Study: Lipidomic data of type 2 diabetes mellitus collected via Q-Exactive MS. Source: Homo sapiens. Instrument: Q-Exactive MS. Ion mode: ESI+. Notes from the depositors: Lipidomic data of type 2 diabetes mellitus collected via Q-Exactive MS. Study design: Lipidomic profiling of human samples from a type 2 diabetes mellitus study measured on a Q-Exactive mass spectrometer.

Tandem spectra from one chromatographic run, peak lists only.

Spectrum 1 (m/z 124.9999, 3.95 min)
{"mz": [124.9999,110.0842,108.0816,98.9845,84.9602,84.0814,83.0861,83.0609,83.0497],
 "ab": [1.00,0.02,0.02,0.68,0.12,0.07,0.02,0.03,0.02]}

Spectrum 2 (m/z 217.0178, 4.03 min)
{"mz": [217.0177,173.0814,172.8651,130.0324,86.0970,73.0859,53.0097],
 "ab": [1.00,0.07,0.06,0.16,0.08,0.06,0.05]}

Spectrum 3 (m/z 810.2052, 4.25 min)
{"mz": [810.2056,617.1791,616.1761,615.1774,558.1656,557.1633,499.1531,498.1504],
 "ab": [0.05,0.14,1.00,0.02,0.06,0.39,0.02,0.12]}

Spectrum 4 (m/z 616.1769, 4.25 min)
{"mz": [616.1765,558.1671,557.1636,499.1502,498.1497,497.1402,92.0228,89.0603,71.0862,61.9074],
 "ab": [1.00,0.07,0.42,0.04,0.27,0.01,0.04,0.02,0.01,0.01]}

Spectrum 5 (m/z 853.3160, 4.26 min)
{"mz": [659.2883,617.1798,616.1757,614.1597,558.1671,557.1638,511.1560,498.1504,217.0180,92.0214],
 "ab": [0.27,0.33,0.48,0.11,0.15,0.24,0.06,0.08,1.00,0.06]}

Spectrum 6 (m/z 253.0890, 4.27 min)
{"mz": [195.0359,168.9837,150.9551,132.9630,126.9374,116.9681,108.9268,95.0857,81.0706,59.0612],
 "ab": [0.45,0.19,0.04,0.10,0.05,0.51,0.33,0.05,0.02,1.00]}

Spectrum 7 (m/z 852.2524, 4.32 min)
{"mz": [852.2474,617.1784,616.1765,558.1664,557.1627,498.1495,92.0220],
 "ab": [0.05,0.13,1.00,0.07,0.47,0.13,0.04]}

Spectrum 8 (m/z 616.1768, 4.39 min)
{"mz": [616.1762,558.1683,557.1630,557.0967,499.1529,498.1503,497.1381,195.0366,92.0224,61.9074],
 "ab": [1.00,0.07,0.51,0.01,0.05,0.32,0.01,0.01,0.07,0.01]}

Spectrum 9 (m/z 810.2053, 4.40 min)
{"mz": [810.1940,617.1794,616.1762,615.1719,558.1664,557.1632,498.1507,92.0214],
 "ab": [0.04,0.16,1.00,0.03,0.07,0.40,0.13,0.02]}

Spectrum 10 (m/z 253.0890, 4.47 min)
{"mz": [195.0361,193.0040,168.9839,150.9562,132.9631,126.9371,116.9682,108.9269,59.0612],
 "ab": [0.37,0.02,0.23,0.04,0.11,0.04,0.52,0.33,1.00]}

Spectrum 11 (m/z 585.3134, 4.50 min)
{"mz": [240.2680,196.0396,195.0361,116.9682,73.0289],
 "ab": [0.10,0.04,1.00,0.74,0.05]}

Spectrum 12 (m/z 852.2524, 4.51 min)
{"mz": [852.2480,617.1781,616.1762,558.1660,557.1628,498.1458,120.0575,92.0200],
 "ab": [0.04,0.15,1.00,0.03,0.47,0.13,0.02,0.07]}

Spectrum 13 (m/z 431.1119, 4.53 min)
{"mz": [237.0827,196.0398,195.0361,152.9899,148.9668,134.9784,116.9682,92.0215,85.0653,52.0662],
 "ab": [0.62,0.02,0.59,0.02,0.02,0.09,1.00,0.08,0.03,0.02]}

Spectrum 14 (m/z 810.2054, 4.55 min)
{"mz": [810.2001,617.1801,616.1761,558.1655,557.1631,498.1512,184.0740,92.0211],
 "ab": [0.06,0.15,1.00,0.06,0.43,0.12,0.02,0.04]}

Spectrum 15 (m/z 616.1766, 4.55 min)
{"mz": [616.1762,558.1644,557.1626,498.1496,348.3991,265.0445,116.9678,104.1072,92.0225,73.0292],
 "ab": [1.00,0.07,0.47,0.24,0.02,0.02,0.02,0.02,0.08,0.02]}

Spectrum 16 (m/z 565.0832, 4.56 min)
{"mz": [372.0583,371.0542,329.0069,310.9955,268.9493,195.0361,184.8560,133.0860,116.9682,89.0602],
 "ab": [0.04,0.70,0.10,0.06,0.08,1.00,0.04,0.04,0.60,0.07]}

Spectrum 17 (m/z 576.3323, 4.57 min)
{"mz": [531.2737,397.1994,263.1274,184.0729,135.0805,133.0647,120.0891,119.0857,104.1072,91.0545],
 "ab": [0.15,0.04,0.05,0.05,0.03,0.15,0.04,1.00,0.04,0.03]}

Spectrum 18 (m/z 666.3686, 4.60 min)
{"mz": [622.3123,621.3097,565.2469,433.1530,227.0468,184.0732,147.1164,83.0497,69.0352,57.0706],
 "ab": [0.14,1.00,0.14,0.18,0.04,0.07,0.04,0.11,0.05,0.04]}

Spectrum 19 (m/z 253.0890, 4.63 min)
{"mz": [211.0313,195.0360,168.9841,150.9565,132.9630,126.9370,116.9682,108.9269,95.0860,59.0612],
 "ab": [0.02,0.40,0.21,0.03,0.10,0.05,0.48,0.40,0.02,1.00]}

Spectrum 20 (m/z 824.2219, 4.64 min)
{"mz": [824.2217,631.1960,630.1920,572.1845,571.1790,558.1680,557.1633,499.1556,498.1504,70.0222],
 "ab": [0.06,0.17,1.00,0.03,0.17,0.02,0.24,0.03,0.17,0.05]}

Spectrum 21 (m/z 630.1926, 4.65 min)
{"mz": [630.1923,571.1788,558.1708,557.1633,498.1493,195.0361,116.9681,100.1126,92.0205,70.0220],
 "ab": [1.00,0.25,0.02,0.26,0.31,0.13,0.09,0.05,0.04,0.04]}

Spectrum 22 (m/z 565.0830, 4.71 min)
{"mz": [372.0601,371.0541,329.0069,310.9953,268.9496,195.0360,184.8556,133.0857,116.9682,89.0602],
 "ab": [0.04,0.66,0.10,0.07,0.08,1.00,0.04,0.04,0.62,0.10]}

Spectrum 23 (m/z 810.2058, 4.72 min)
{"mz": [810.2002,617.1765,616.1759,558.1647,557.1634,498.1513,184.0729],
 "ab": [0.04,0.13,1.00,0.05,0.38,0.12,0.10]}

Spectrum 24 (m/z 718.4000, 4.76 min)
{"mz": [525.3727,524.3710,185.0767,184.0732,124.9998,86.0969,60.0815],
 "ab": [0.03,0.25,0.02,1.00,0.06,0.11,0.02]}

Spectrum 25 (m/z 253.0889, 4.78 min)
{"mz": [195.0359,193.0026,168.9839,150.9565,132.9627,126.9371,116.9681,108.9268,92.0203,59.0612],
 "ab": [0.44,0.02,0.22,0.03,0.11,0.06,0.51,0.36,0.07,1.00]}

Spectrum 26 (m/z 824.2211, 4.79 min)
{"mz": [824.2178,631.1946,630.1919,571.1791,557.1627,499.1536,498.1496,413.2669,184.0732,70.0222],
 "ab": [0.05,0.13,1.00,0.19,0.20,0.03,0.13,0.03,0.03,0.04]}

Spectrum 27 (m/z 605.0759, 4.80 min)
{"mz": [547.3569,546.3548,411.0468,217.0177,195.0362,146.9817,116.9680],
 "ab": [0.02,0.03,0.07,1.00,0.16,0.07,0.15]}

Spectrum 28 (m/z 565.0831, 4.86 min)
{"mz": [372.0577,371.0539,329.0079,310.9958,268.9502,195.0360,133.0859,118.9837,116.9681,89.0602],
 "ab": [0.04,0.62,0.08,0.06,0.07,1.00,0.05,0.04,0.59,0.10]}

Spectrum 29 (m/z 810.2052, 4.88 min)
{"mz": [810.2011,735.0021,617.1807,616.2787,616.1762,558.1700,557.1638,498.1499,184.0735,92.0203],
 "ab": [0.06,0.02,0.18,0.03,1.00,0.03,0.44,0.11,0.15,0.09]}

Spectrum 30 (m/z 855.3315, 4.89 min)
{"mz": [662.3074,661.3022,455.1349,446.2646,217.0181,184.0734,92.0238],
 "ab": [0.16,1.00,0.02,0.06,0.26,0.02,0.04]}

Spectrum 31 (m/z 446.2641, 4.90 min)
{"mz": [446.2639,411.2906,410.2873,392.2761,378.2620,170.0422,165.0912,149.0234,92.0222,71.0862],
 "ab": [1.00,0.03,0.37,0.03,0.08,0.07,0.01,0.05,0.02,0.01]}

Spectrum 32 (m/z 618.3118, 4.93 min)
{"mz": [493.3044,404.9093,339.4056,251.2126,195.0361,184.0734,134.9786,116.9682,104.1073,92.0214],
 "ab": [0.02,0.02,0.02,0.02,1.00,0.02,0.03,0.78,0.03,0.19]}

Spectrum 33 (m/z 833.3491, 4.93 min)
{"mz": [635.5554,533.8746,195.1332,195.0361,184.0742,116.9682,104.1074,92.0234,86.0972,71.0863],
 "ab": [0.03,0.03,0.03,1.00,0.11,0.74,0.12,0.12,0.03,0.03]}

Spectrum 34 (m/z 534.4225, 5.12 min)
{"mz": [299.3496,298.3466,238.0868,237.0828,196.0393,195.0361,152.9890,134.9786,116.9682],
 "ab": [0.03,0.45,0.02,0.97,0.02,1.00,0.05,0.10,0.98]}

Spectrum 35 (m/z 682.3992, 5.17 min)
{"mz": [682.3984,638.3393,637.3415,581.2812,525.2173,353.1874,297.1251,241.0619,165.0311,57.0706],
 "ab": [0.28,0.17,1.00,0.32,0.11,0.84,0.23,0.25,0.97,0.12]}

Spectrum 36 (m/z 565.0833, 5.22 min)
{"mz": [372.0577,371.0539,329.0074,310.9956,268.9493,195.0359,184.8560,133.0857,116.9681,89.0602],
 "ab": [0.04,0.68,0.09,0.05,0.06,1.00,0.04,0.05,0.61,0.09]}

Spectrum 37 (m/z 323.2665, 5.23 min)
{"mz": [323.2661,263.2339,240.8736,240.2687,97.1014,95.0860,83.0863,83.0222,67.0548,62.9826],
 "ab": [0.42,0.16,0.04,0.14,0.04,0.04,0.04,1.00,0.04,0.07]}

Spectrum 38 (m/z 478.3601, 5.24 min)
{"mz": [284.3309,196.0391,195.0361,134.9787,116.9682],
 "ab": [0.22,0.02,1.00,0.03,0.57]}

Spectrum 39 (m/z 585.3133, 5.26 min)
{"mz": [540.3834,300.1423,299.1390,196.0396,195.0361,152.9894,116.9682],
 "ab": [0.03,0.03,0.28,0.02,1.00,0.02,0.69]}

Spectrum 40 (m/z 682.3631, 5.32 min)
{"mz": [638.3081,637.4125,637.3046,581.2432,449.1475,184.0731,147.1166,92.0228,83.0498,57.0707],
 "ab": [0.16,0.02,1.00,0.09,0.20,0.09,0.08,0.08,0.13,0.07]}

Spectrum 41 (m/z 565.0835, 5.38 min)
{"mz": [371.0540,329.0066,310.9956,268.9501,195.0360,184.8558,133.0859,118.9840,116.9682,89.0603],
 "ab": [0.74,0.10,0.04,0.07,1.00,0.04,0.04,0.04,0.68,0.08]}

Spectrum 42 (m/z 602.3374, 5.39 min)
{"mz": [408.3083,362.3018,266.1724,250.1774,222.1812,221.1748,217.0179,206.1507,94.0267,81.0191],
 "ab": [0.14,0.15,0.34,1.00,0.11,0.86,0.92,0.10,0.28,0.62]}

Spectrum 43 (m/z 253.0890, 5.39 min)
{"mz": [195.0360,168.9838,150.9736,150.9554,132.9628,126.9372,116.9682,108.9268,59.0612],
 "ab": [0.43,0.20,0.03,0.04,0.09,0.06,0.49,0.32,1.00]}

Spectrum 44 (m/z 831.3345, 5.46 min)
{"mz": [470.9388,196.0389,195.0360,184.0735,152.9898,134.9787,116.9681,86.0967],
 "ab": [0.02,0.03,1.00,0.15,0.02,0.03,0.72,0.03]}

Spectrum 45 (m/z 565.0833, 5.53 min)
{"mz": [371.0540,353.0428,329.0068,310.9961,268.9498,195.0360,184.8561,118.9837,116.9682,89.0602],
 "ab": [0.79,0.04,0.10,0.04,0.06,1.00,0.04,0.04,0.62,0.07]}

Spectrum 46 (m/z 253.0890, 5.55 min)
{"mz": [211.0310,195.0361,168.9839,150.9556,132.9632,126.9373,116.9682,108.9268,92.0205,59.0612],
 "ab": [0.02,0.41,0.23,0.02,0.11,0.06,0.57,0.45,0.04,1.00]}

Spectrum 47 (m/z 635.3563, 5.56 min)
{"mz": [635.3488,580.3022,579.2930,516.3232,515.3219,268.9943,217.0186,205.0238,195.0364,116.9683],
 "ab": [0.05,0.11,1.00,0.07,0.84,0.14,0.04,0.17,0.26,0.16]}

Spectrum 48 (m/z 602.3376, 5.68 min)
{"mz": [362.3026,266.1722,250.1776,222.1811,221.1749,220.1661,217.0179,206.1514,94.0269,81.0191],
 "ab": [0.09,0.15,0.49,0.08,0.62,0.07,1.00,0.08,0.16,0.42]}

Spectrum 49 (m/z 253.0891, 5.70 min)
{"mz": [195.0361,193.0035,168.9838,132.9630,126.9376,116.9682,108.9268,59.0612],
 "ab": [0.47,0.02,0.11,0.06,0.02,0.39,0.15,1.00]}

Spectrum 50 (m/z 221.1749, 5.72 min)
{"mz": [178.1214,164.1046,161.0302,136.0732,119.0492,118.9839,108.0421,98.9756,94.0267,81.0191],
 "ab": [0.25,0.13,0.12,0.13,0.15,0.23,0.18,0.11,0.75,1.00]}

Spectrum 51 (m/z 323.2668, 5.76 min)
{"mz": [323.2662,282.2789,263.2353,240.2682,95.0862,92.0208,83.0864,83.0221,69.0706,62.9825],
 "ab": [0.44,0.37,0.14,0.29,0.05,0.06,0.06,1.00,0.05,0.28]}

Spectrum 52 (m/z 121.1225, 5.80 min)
{"mz": [100.1311,92.0211,65.0393,61.0289,60.0533,60.0452,59.0500,53.0030],
 "ab": [0.42,1.00,0.74,0.43,0.87,0.96,0.86,0.69]}

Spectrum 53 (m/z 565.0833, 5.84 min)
{"mz": [371.0539,329.0068,310.9968,268.9494,195.0359,184.8559,133.0859,118.9837,116.9681,89.0601],
 "ab": [0.68,0.09,0.06,0.06,1.00,0.04,0.04,0.05,0.66,0.09]}

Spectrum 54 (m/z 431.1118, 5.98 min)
{"mz": [238.0873,237.1073,237.0827,195.0361,152.9887,134.9787,116.9681,95.0861,85.0652],
 "ab": [0.03,0.03,0.94,0.89,0.03,0.09,1.00,0.02,0.02]}

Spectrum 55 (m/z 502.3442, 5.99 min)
{"mz": [502.3448,458.2895,457.2863,402.2266,401.2235,346.1639,345.1611,289.0984,177.0910,57.0701],
 "ab": [0.07,0.06,0.58,0.08,1.00,0.03,0.41,0.16,0.04,0.03]}

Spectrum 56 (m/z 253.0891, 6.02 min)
{"mz": [211.0308,195.0360,168.9839,150.9556,132.9628,126.9372,116.9682,108.9268,95.0859,59.0612],
 "ab": [0.02,0.48,0.27,0.02,0.15,0.07,0.44,0.45,0.02,1.00]}

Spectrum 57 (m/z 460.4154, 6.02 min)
{"mz": [460.4102,404.2328,403.2305,402.2255,347.1664,346.1644,296.3311,291.1036,119.0857,58.0659],
 "ab": [0.17,0.14,0.66,0.14,0.24,0.15,1.00,0.13,0.16,0.78]}

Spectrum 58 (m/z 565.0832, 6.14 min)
{"mz": [371.0541,329.0067,310.9958,268.9496,195.0360,184.8557,133.0859,118.9836,116.9682,89.0603],
 "ab": [0.60,0.08,0.06,0.07,1.00,0.04,0.03,0.03,0.58,0.06]}

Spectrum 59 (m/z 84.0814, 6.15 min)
{"mz": [84.0813,80.1087,67.9897,64.0619,55.0552,54.0107,53.9985,53.0031],
 "ab": [0.81,0.07,0.08,0.08,0.90,0.09,0.08,1.00]}

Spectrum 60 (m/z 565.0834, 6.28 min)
{"mz": [371.0539,353.0441,329.0070,310.9962,268.9496,195.0359,133.0861,118.9838,116.9681,89.0601],
 "ab": [0.63,0.03,0.10,0.06,0.06,1.00,0.03,0.05,0.62,0.08]}
